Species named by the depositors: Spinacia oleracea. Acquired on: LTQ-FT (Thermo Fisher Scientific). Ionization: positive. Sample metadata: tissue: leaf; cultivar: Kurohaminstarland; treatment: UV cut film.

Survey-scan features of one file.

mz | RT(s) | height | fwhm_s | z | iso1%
825.391 | 1461 | 8.6e3 | 19 | 1 | 67
693.278 | 1463 | 2.7e4 | 9 | 1 | 39
509.093 | 1463 | 2.4e4 | 7 | 1 | 26
614.270 | 1463 | 1.8e4 | 21 | - | -
552.840 | 1463 | 1.6e4 | 19 | - | -
394.890 | 1463 | 1.3e4 | 32 | - | -
921.389 | 1463 | 1.1e4 | 16 | - | -
309.998 | 1463 | 1.1e4 | 45 | - | -
368.564 | 1463 | 1.0e4 | 21 | - | -
788.278 | 1465 | 2.4e4 | 7 | 1 | 33
1323.590 | 1465 | 9.4e3 | 9 | - | -
381.036 | 1465 | 8.5e3 | 23 | - | -
691.051 | 1470 | 2.0e4 | 19 | - | -
653.302 | 1470 | 1.7e4 | 23 | 3 | 101
552.847 | 1470 | 1.5e4 | 34 | - | -
250.553 | 1470 | 1.5e4 | 11 | - | -
366.176 | 1470 | 1.4e4 | 8 | - | -
425.267 | 1470 | 1.1e4 | 19 | - | -
677.136 | 1472 | 2.4e4 | 15 | - | -
765.990 | 1472 | 8.4e3 | 17 | 3 | 97
1015.201 | 1474 | 2.1e4 | 15 | 1 | 54
378.558 | 1474 | 1.5e4 | 11 | 2 | 27
815.278 | 1474 | 1.2e4 | 9 | - | -
1034.173 | 1474 | 1.0e4 | 10 | 2 | 107
1370.291 | 1474 | 9.0e3 | 10 | 1 | 55
865.142 | 1476 | 2.6e4 | 13 | 2 | 105
1148.481 | 1476 | 1.1e4 | 19 | 2 | 147
1391.213 | 1476 | 1.1e4 | 13 | 1 | 57
979.274 | 1476 | 8.4e3 | 8 | - | -
339.072 | 1476 | 7.9e3 | 15 | - | -
614.288 | 1478 | 2.2e4 | 23 | - | -
502.601 | 1478 | 1.4e4 | 13 | - | -
688.182 | 1478 | 1.3e4 | 19 | - | -
1105.693 | 1478 | 1.2e4 | 23 | - | -
778.973 | 1478 | 8.1e3 | 10 | - | -
464.051 | 1480 | 3.1e4 | 19 | - | -
853.387 | 1480 | 3.0e4 | 8 | 1 | 45
459.072 | 1480 | 3.0e4 | 17 | 1 | 28
1032.228 | 1480 | 2.7e4 | 13 | 1 | 38
394.908 | 1480 | 1.5e4 | 21 | - | -
485.109 | 1480 | 1.3e4 | 13 | - | -
823.172 | 1480 | 8.5e3 | 13 | - | -
250.553 | 1482 | 1.9e4 | 11 | - | -
358.045 | 1482 | 1.1e4 | 15 | - | -
691.084 | 1484 | 2.2e4 | 19 | - | -
552.870 | 1484 | 1.8e4 | 17 | - | -
425.291 | 1484 | 9.4e3 | 11 | - | -
552.882 | 1484 | 9.1e3 | 15 | - | -
502.616 | 1486 | 1.1e4 | 11 | - | -
1120.733 | 1486 | 1.0e4 | 20 | - | -
1139.656 | 1487 | 1.1e4 | 20 | 1 | 76
368.571 | 1489 | 9.3e3 | 30 | - | -
888.256 | 1489 | 9.0e3 | 11 | - | -
960.427 | 1491 | 1.9e4 | 7 | 1 | 47
570.326 | 1491 | 1.7e4 | 16 | 2 | 65
812.420 | 1491 | 1.2e4 | 14 | - | -
415.449 | 1491 | 1.2e4 | 9 | - | -
469.354 | 1491 | 1.1e4 | 16 | - | -
415.198 | 1491 | 1.1e4 | 16 | 2 | 56
611.365 | 1491 | 9.9e3 | 7 | - | -
612.210 | 1491 | 9.6e3 | 16 | - | -
359.734 | 1491 | 8.0e3 | 15 | - | -
755.335 | 1493 | 1.5e4 | 7 | - | -
394.889 | 1493 | 9.2e3 | 9 | - | -
308.001 | 1493 | 8.3e3 | 16 | - | -
502.609 | 1496 | 1.4e4 | 25 | - | -
781.439 | 1498 | 3.0e4 | 7 | - | -
1075.535 | 1498 | 2.5e4 | 9 | 1 | 53
350.117 | 1498 | 2.2e4 | 8 | - | -
552.851 | 1498 | 2.1e4 | 30 | - | -
415.198 | 1498 | 1.4e4 | 8 | - | -
812.918 | 1498 | 1.3e4 | 14 | - | -
1092.564 | 1498 | 8.8e3 | 7 | - | -
691.086 | 1500 | 3.0e4 | 12 | - | -
614.300 | 1500 | 2.8e4 | 15 | - | -
552.869 | 1500 | 2.0e4 | 20 | - | -
425.288 | 1500 | 1.6e4 | 15 | - | -
818.294 | 1500 | 1.6e4 | 10 | - | -
460.728 | 1500 | 1.5e4 | 22 | - | -
309.998 | 1500 | 8.5e3 | 19 | - | -
394.910 | 1501 | 1.7e4 | 27 | - | -
343.073 | 1501 | 1.5e4 | 11 | - | -
262.055 | 1501 | 1.2e4 | 7 | - | -
789.787 | 1503 | 2.7e4 | 40 | - | -
502.596 | 1503 | 2.2e4 | 21 | - | -
1071.465 | 1503 | 1.7e4 | 12 | 2 | 116
368.573 | 1503 | 1.7e4 | 20 | - | -
322.058 | 1503 | 1.1e4 | 13 | - | -
345.538 | 1503 | 1.1e4 | 13 | - | -
522.603 | 1505 | 2.8e4 | 8 | - | -
552.872 | 1505 | 2.3e4 | 10 | - | -
1105.709 | 1505 | 1.9e4 | 12 | - | -
921.434 | 1505 | 1.8e4 | 13 | - | -
552.882 | 1505 | 1.7e4 | 10 | - | -
394.907 | 1505 | 1.7e4 | 13 | - | -
1325.740 | 1505 | 1.6e4 | 7 | - | -
174.369 | 1505 | 1.6e4 | 10 | - | -
174.371 | 1505 | 1.6e4 | 10 | - | -
643.110 | 1505 | 1.5e4 | 12 | - | -
502.620 | 1505 | 1.4e4 | 13 | - | -
460.734 | 1505 | 1.2e4 | 15 | - | -
425.293 | 1505 | 1.2e4 | 13 | - | -
1062.239 | 1505 | 1.1e4 | 10 | 1 | 79
544.204 | 1505 | 1.1e4 | 7 | - | -
602.083 | 1505 | 8.7e3 | 8 | - | -
1083.159 | 1506 | 3.1e4 | 8 | 1 | 52
394.901 | 1506 | 2.8e4 | 18 | - | -
921.414 | 1506 | 2.5e4 | 28 | - | -
502.601 | 1506 | 2.4e4 | 16 | - | -
1382.092 | 1506 | 2.3e4 | 32 | - | -
425.278 | 1506 | 2.2e4 | 23 | - | -
1105.686 | 1506 | 2.1e4 | 35 | - | -
460.719 | 1506 | 2.1e4 | 11 | - | -
347.077 | 1506 | 1.9e4 | 7 | - | -
425.283 | 1506 | 1.5e4 | 16 | - | -
348.415 | 1506 | 1.5e4 | 7 | - | -
368.576 | 1506 | 1.4e4 | 18 | - | -
368.581 | 1506 | 1.2e4 | 13 | - | -
460.707 | 1506 | 1.1e4 | 16 | - | -
345.542 | 1506 | 1.1e4 | 19 | - | -
345.546 | 1506 | 8.6e3 | 25 | - | -
523.130 | 1506 | 8.3e3 | 12 | - | -
269.797 | 1506 | 8.2e3 | 28 | - | -
325.210 | 1506 | 8.1e3 | 33 | - | -
611.380 | 1506 | 7.9e3 | 7 | - | -
607.062 | 1508 | 2.4e4 | 15 | - | -
1072.470 | 1508 | 1.5e4 | 15 | - | -
648.088 | 1508 | 1.3e4 | 13 | - | -
309.998 | 1508 | 1.0e4 | 41 | - | -
308.001 | 1508 | 1.0e4 | 20 | - | -
249.206 | 1508 | 8.0e3 | 13 | - | -
460.713 | 1510 | 2.0e4 | 21 | - | -
709.309 | 1510 | 1.4e4 | 5 | - | -
489.083 | 1511 | 9.2e3 | 8 | - | -
350.117 | 1513 | 2.2e4 | 18 | - | -
1179.509 | 1513 | 2.0e4 | 6 | - | -
588.260 | 1513 | 1.9e4 | 6 | - | -
614.268 | 1513 | 1.8e4 | 8 | - | -
789.772 | 1513 | 1.6e4 | 21 | - | -
379.640 | 1513 | 1.0e4 | 6 | - | -
415.197 | 1513 | 1.0e4 | 8 | - | -
425.267 | 1513 | 9.7e3 | 15 | - | -
677.283 | 1514 | 3.0e4 | 18 | 1 | 41
415.448 | 1514 | 1.5e4 | 11 | - | -
553.262 | 1518 | 1.5e4 | 45 | - | -
502.589 | 1518 | 1.4e4 | 10 | - | -
368.568 | 1518 | 1.1e4 | 8 | - | -
308.001 | 1518 | 8.4e3 | 7 | - | -
611.288 | 1519 | 2.2e4 | 47 | - | -
425.273 | 1519 | 1.7e4 | 30 | - | -
394.896 | 1519 | 1.7e4 | 26 | - | -
381.036 | 1519 | 1.0e4 | 48 | - | -
425.284 | 1523 | 1.4e4 | 10 | - | -
469.354 | 1523 | 1.3e4 | 36 | 1 | 37
693.277 | 1523 | 1.0e4 | 10 | - | -
1105.705 | 1524 | 1.3e4 | 10 | - | -
540.948 | 1526 | 3.0e4 | 47 | - | -
669.168 | 1526 | 2.9e4 | 9 | - | -
451.164 | 1526 | 2.9e4 | 10 | - | -
570.828 | 1526 | 1.6e4 | 20 | 2 | 46
818.414 | 1526 | 8.5e3 | 30 | - | -
269.802 | 1526 | 8.3e3 | 27 | - | -
415.198 | 1528 | 2.4e4 | 14 | 2 | 38
415.449 | 1528 | 1.6e4 | 13 | - | -
541.282 | 1528 | 1.3e4 | 26 | - | -
460.727 | 1528 | 1.3e4 | 5 | - | -
614.309 | 1530 | 1.4e4 | 13 | - | -
460.734 | 1530 | 8.2e3 | 31 | - | -
460.730 | 1531 | 1.7e4 | 6 | - | -
308.001 | 1531 | 1.1e4 | 13 | - | -
755.335 | 1533 | 3.1e4 | 6 | - | -
695.293 | 1533 | 2.1e4 | 13 | 1 | 29
763.251 | 1533 | 1.8e4 | 9 | 1 | 49
717.245 | 1533 | 1.3e4 | 9 | - | -
1150.065 | 1533 | 1.0e4 | 6 | - | -
691.088 | 1534 | 2.8e4 | 16 | - | -
226.437 | 1534 | 2.6e4 | 6 | 3 | 28
552.872 | 1534 | 2.5e4 | 16 | - | -
394.913 | 1534 | 1.9e4 | 13 | - | -
1382.121 | 1534 | 1.7e4 | 11 | - | -
1105.718 | 1534 | 1.7e4 | 8 | - | -
921.434 | 1534 | 1.7e4 | 13 | - | -
425.290 | 1534 | 1.7e4 | 13 | - | -
502.613 | 1534 | 1.6e4 | 16 | - | -
679.800 | 1534 | 1.6e4 | 8 | - | -
339.654 | 1534 | 1.4e4 | 8 | - | -
368.583 | 1534 | 1.4e4 | 13 | - | -
614.298 | 1536 | 2.9e4 | 20 | - | -
789.804 | 1536 | 2.2e4 | 20 | - | -
394.917 | 1536 | 8.8e3 | 21 | - | -
394.908 | 1537 | 1.5e4 | 8 | - | -
1120.732 | 1537 | 1.2e4 | 41 | - | -
812.420 | 1537 | 1.0e4 | 48 | - | -
570.326 | 1539 | 2.5e4 | 46 | 2 | 72
691.103 | 1539 | 9.3e3 | 18 | - | -
415.198 | 1541 | 1.7e4 | 18 | - | -
523.144 | 1541 | 1.6e4 | 10 | 1 | 29
789.792 | 1544 | 2.2e4 | 30 | - | -
502.605 | 1544 | 1.7e4 | 16 | - | -
425.283 | 1544 | 1.6e4 | 18 | - | -
679.370 | 1544 | 1.2e4 | 7 | - | -
771.403 | 1546 | 2.7e4 | 10 | 1 | 44
691.078 | 1546 | 2.4e4 | 18 | - | -
553.262 | 1546 | 2.1e4 | 39 | 3 | 68
334.574 | 1546 | 1.7e4 | 8 | - | -
763.283 | 1546 | 1.7e4 | 8 | - | -
921.422 | 1546 | 1.5e4 | 8 | - | -
502.609 | 1546 | 1.2e4 | 5 | - | -
308.001 | 1546 | 1.2e4 | 28 | - | -
350.117 | 1547 | 2.3e4 | 16 | - | -
1382.090 | 1547 | 1.6e4 | 13 | - | -
693.278 | 1547 | 1.3e4 | 10 | - | -
381.036 | 1547 | 9.7e3 | 24 | - | -
268.561 | 1550 | 2.4e4 | 5 | - | -
1043.232 | 1550 | 1.0e4 | 10 | - | -
621.077 | 1552 | 2.8e4 | 6 | - | -
425.275 | 1552 | 1.6e4 | 24 | - | -
368.571 | 1552 | 1.6e4 | 25 | - | -
614.253 | 1554 | 2.6e4 | 8 | - | -
394.883 | 1554 | 2.0e4 | 12 | - | -
537.094 | 1554 | 1.8e4 | 7 | 1 | 46
309.998 | 1554 | 1.4e4 | 20 | - | -
394.878 | 1554 | 1.2e4 | 10 | - | -
368.559 | 1554 | 1.2e4 | 12 | - | -
368.554 | 1554 | 1.1e4 | 15 | - | -
460.688 | 1554 | 1.1e4 | 10 | - | -
266.233 | 1554 | 9.0e3 | 39 | - | -
329.064 | 1554 | 8.3e3 | 14 | - | -
789.777 | 1555 | 2.6e4 | 21 | - | -
361.092 | 1555 | 2.6e4 | 7 | - | -
1078.477 | 1555 | 2.1e4 | 10 | 2 | 82
329.066 | 1555 | 2.0e4 | 15 | - | -
1090.271 | 1555 | 2.0e4 | 9 | 1 | 65
502.594 | 1555 | 2.0e4 | 12 | - | -
394.901 | 1555 | 2.0e4 | 19 | - | -
921.405 | 1555 | 1.9e4 | 22 | - | -
460.714 | 1555 | 1.8e4 | 24 | - | -
502.576 | 1555 | 1.6e4 | 7 | - | -
179.041 | 1555 | 1.5e4 | 10 | - | -
349.576 | 1555 | 1.3e4 | 12 | - | -
425.258 | 1555 | 1.3e4 | 8 | - | -
1097.704 | 1555 | 9.8e3 | 10 | - | -
662.104 | 1555 | 9.4e3 | 7 | - | -
657.125 | 1555 | 8.7e3 | 10 | - | -
1107.740 | 1555 | 7.9e3 | 15 | - | -
345.529 | 1555 | 7.9e3 | 9 | - | -
552.848 | 1557 | 2.4e4 | 10 | - | -
269.064 | 1557 | 2.2e4 | 12 | - | -
1105.668 | 1557 | 2.1e4 | 35 | - | -
1382.065 | 1557 | 2.0e4 | 17 | - | -
394.894 | 1557 | 1.8e4 | 35 | - | -
460.709 | 1557 | 1.8e4 | 12 | - | -
179.043 | 1557 | 1.7e4 | 12 | - | -
1360.277 | 1557 | 1.4e4 | 9 | - | -
368.576 | 1557 | 1.3e4 | 34 | - | -
552.827 | 1557 | 1.2e4 | 8 | - | -
1073.143 | 1557 | 1.1e4 | 9 | - | -
268.569 | 1557 | 1.0e4 | 10 | - | -
536.636 | 1557 | 9.7e3 | 7 | - | -
376.033 | 1557 | 9.2e3 | 18 | - | -
394.888 | 1559 | 2.8e4 | 13 | - | -
621.078 | 1559 | 2.6e4 | 9 | 1 | 33
425.263 | 1559 | 2.5e4 | 12 | - | -
502.582 | 1559 | 2.3e4 | 9 | - | -
460.701 | 1559 | 2.0e4 | 12 | - | -
368.563 | 1559 | 1.7e4 | 10 | - | -
415.198 | 1559 | 1.0e4 | 17 | - | -
789.736 | 1559 | 8.9e3 | 14 | - | -
588.260 | 1561 | 8.4e3 | 7 | - | -
381.036 | 1562 | 9.3e3 | 17 | - | -
394.909 | 1562 | 9.0e3 | 35 | - | -
552.858 | 1564 | 2.1e4 | 5 | - | -
1213.402 | 1564 | 1.3e4 | 7 | - | -
1093.493 | 1564 | 1.1e4 | 5 | - | -
399.145 | 1566 | 2.8e4 | 7 | 2 | 46
350.117 | 1566 | 2.6e4 | 17 | - | -
415.198 | 1566 | 1.7e4 | 19 | - | -
368.566 | 1566 | 1.0e4 | 28 | - | -
308.001 | 1566 | 8.0e3 | 19 | - | -
614.308 | 1568 | 1.6e4 | 17 | - | -
789.820 | 1568 | 1.4e4 | 12 | - | -
552.879 | 1568 | 1.3e4 | 10 | - | -
425.290 | 1568 | 1.1e4 | 9 | - | -
460.732 | 1568 | 1.1e4 | 9 | - | -
809.397 | 1569 | 2.1e4 | 19 | - | -
415.699 | 1571 | 1.1e4 | 5 | - | -
769.386 | 1571 | 7.9e3 | 12 | - | -
415.449 | 1573 | 1.2e4 | 14 | - | -
236.184 | 1574 | 1.8e4 | 12 | - | -
762.349 | 1574 | 1.6e4 | 7 | - | -
614.257 | 1576 | 2.4e4 | 5 | - | -
789.764 | 1576 | 1.9e4 | 7 | - | -
394.885 | 1576 | 1.6e4 | 10 | - | -
460.697 | 1576 | 1.4e4 | 10 | - | -
469.354 | 1576 | 1.4e4 | 34 | - | -
502.577 | 1576 | 1.3e4 | 9 | - | -
783.163 | 1576 | 1.1e4 | 7 | - | -
552.835 | 1578 | 2.1e4 | 13 | - | -
381.036 | 1578 | 1.2e4 | 43 | - | -
425.268 | 1580 | 1.2e4 | 23 | - | -
359.737 | 1580 | 8.3e3 | 43 | - | -
350.117 | 1581 | 2.4e4 | 11 | - | -
309.998 | 1581 | 1.1e4 | 23 | - | -
415.449 | 1581 | 1.0e4 | 7 | - | -
541.282 | 1583 | 1.7e4 | 18 | - | -
394.886 | 1583 | 1.4e4 | 9 | - | -
1008.360 | 1583 | 1.1e4 | 9 | - | -
502.594 | 1585 | 1.4e4 | 25 | - | -
460.712 | 1585 | 1.2e4 | 11 | - | -
236.184 | 1587 | 2.0e4 | 22 | - | -
552.854 | 1587 | 1.8e4 | 25 | - | -
1414.655 | 1587 | 1.4e4 | 9 | - | -
812.420 | 1587 | 1.3e4 | 30 | - | -
308.001 | 1587 | 1.2e4 | 13 | - | -
679.370 | 1587 | 9.2e3 | 13 | - | -
539.590 | 1587 | 8.3e3 | 36 | - | -
691.069 | 1589 | 2.1e4 | 23 | - | -
789.789 | 1589 | 1.7e4 | 23 | - | -
394.900 | 1589 | 1.3e4 | 22 | - | -
425.277 | 1589 | 1.3e4 | 23 | - | -
1119.525 | 1589 | 1.2e4 | 9 | - | -
266.233 | 1589 | 8.9e3 | 16 | - | -
523.109 | 1589 | 8.0e3 | 36 | - | -
350.117 | 1591 | 2.4e4 | 11 | - | -
693.277 | 1591 | 8.4e3 | 7 | - | -
377.217 | 1592 | 2.9e4 | 7 | - | -
781.294 | 1592 | 1.1e4 | 9 | - | -
425.281 | 1592 | 9.9e3 | 56 | - | -
652.770 | 1594 | 1.7e4 | 7 | - | -
614.265 | 1594 | 8.0e3 | 13 | - | -
394.904 | 1596 | 1.4e4 | 32 | - | -
553.262 | 1596 | 1.1e4 | 20 | - | -
541.282 | 1598 | 1.3e4 | 22 | - | -
368.573 | 1598 | 8.6e3 | 22 | - | -
570.828 | 1598 | 8.5e3 | 18 | - | -
614.284 | 1600 | 2.1e4 | 25 | - | -
1105.685 | 1600 | 1.2e4 | 20 | - | -
609.146 | 1601 | 2.6e4 | 9 | 1 | 25
1123.681 | 1601 | 2.0e4 | 47 | 1 | 80
1139.656 | 1601 | 1.8e4 | 29 | 1 | 55
709.309 | 1601 | 1.4e4 | 9 | - | -
309.998 | 1601 | 1.0e4 | 12 | - | -
763.284 | 1603 | 3.0e4 | 7 | 1 | 34
350.117 | 1603 | 2.3e4 | 12 | 1 | 24
779.279 | 1603 | 1.4e4 | 11 | - | -
551.353 | 1603 | 1.1e4 | 27 | - | -
308.001 | 1603 | 9.1e3 | 18 | - | -
691.087 | 1605 | 2.0e4 | 16 | - | -
425.290 | 1605 | 1.2e4 | 30 | - | -
460.731 | 1605 | 1.1e4 | 9 | - | -
921.440 | 1605 | 1.1e4 | 12 | - | -
368.585 | 1605 | 8.6e3 | 29 | - | -
502.605 | 1607 | 1.2e4 | 29 | - | -
1263.568 | 1608 | 2.1e4 | 13 | 1 | 67
691.094 | 1608 | 1.2e4 | 25 | - | -
552.886 | 1608 | 8.6e3 | 5 | - | -
381.036 | 1610 | 8.9e3 | 17 | - | -
266.233 | 1612 | 8.8e3 | 19 | - | -
614.273 | 1614 | 1.8e4 | 10 | - | -
672.781 | 1614 | 8.3e3 | 9 | - | -
368.568 | 1614 | 8.0e3 | 31 | - | -
503.338 | 1616 | 2.8e4 | 11 | 1 | 31
812.416 | 1616 | 2.7e4 | 11 | 1 | 19
957.473 | 1616 | 1.9e4 | 12 | - | -
632.789 | 1616 | 1.8e4 | 9 | - | -
1284.591 | 1616 | 1.6e4 | 9 | - | -
1275.099 | 1616 | 1.4e4 | 7 | - | -
826.433 | 1616 | 1.3e4 | 7 | - | -
1274.098 | 1616 | 1.1e4 | 9 | - | -
1443.206 | 1616 | 1.0e4 | 9 | - | -
680.768 | 1616 | 9.8e3 | 11 | 2 | 62
614.284 | 1619 | 2.0e4 | 22 | - | -
460.717 | 1619 | 1.2e4 | 27 | - | -
309.998 | 1619 | 1.2e4 | 43 | - | -
653.136 | 1621 | 2.3e4 | 8 | - | -
614.294 | 1621 | 2.1e4 | 20 | - | -
609.147 | 1621 | 1.4e4 | 8 | - | -
962.811 | 1621 | 9.3e3 | 12 | - | -
382.030 | 1621 | 8.1e3 | 36 | - | -
818.414 | 1621 | 7.9e3 | 20 | - | -
552.867 | 1623 | 1.9e4 | 14 | - | -
789.806 | 1623 | 1.7e4 | 8 | - | -
394.908 | 1623 | 1.6e4 | 10 | - | -
502.611 | 1623 | 1.4e4 | 14 | - | -
460.725 | 1623 | 1.4e4 | 10 | - | -
1105.712 | 1623 | 1.2e4 | 13 | - | -
425.285 | 1623 | 1.2e4 | 14 | - | -
921.434 | 1623 | 1.2e4 | 8 | - | -
1382.121 | 1623 | 1.1e4 | 9 | - | -
308.001 | 1623 | 1.1e4 | 29 | - | -
368.581 | 1623 | 1.0e4 | 14 | - | -
614.304 | 1624 | 1.6e4 | 10 | - | -
552.875 | 1624 | 1.6e4 | 30 | - | -
460.730 | 1624 | 1.1e4 | 10 | - | -
502.616 | 1624 | 1.0e4 | 15 | - | -
825.429 | 1626 | 2.9e4 | 9 | - | -
1151.544 | 1626 | 1.6e4 | 8 | 1 | 44
971.488 | 1626 | 1.5e4 | 8 | - | -
987.481 | 1626 | 1.2e4 | 9 | - | -
823.341 | 1626 | 9.1e3 | 11 | 1 | 47
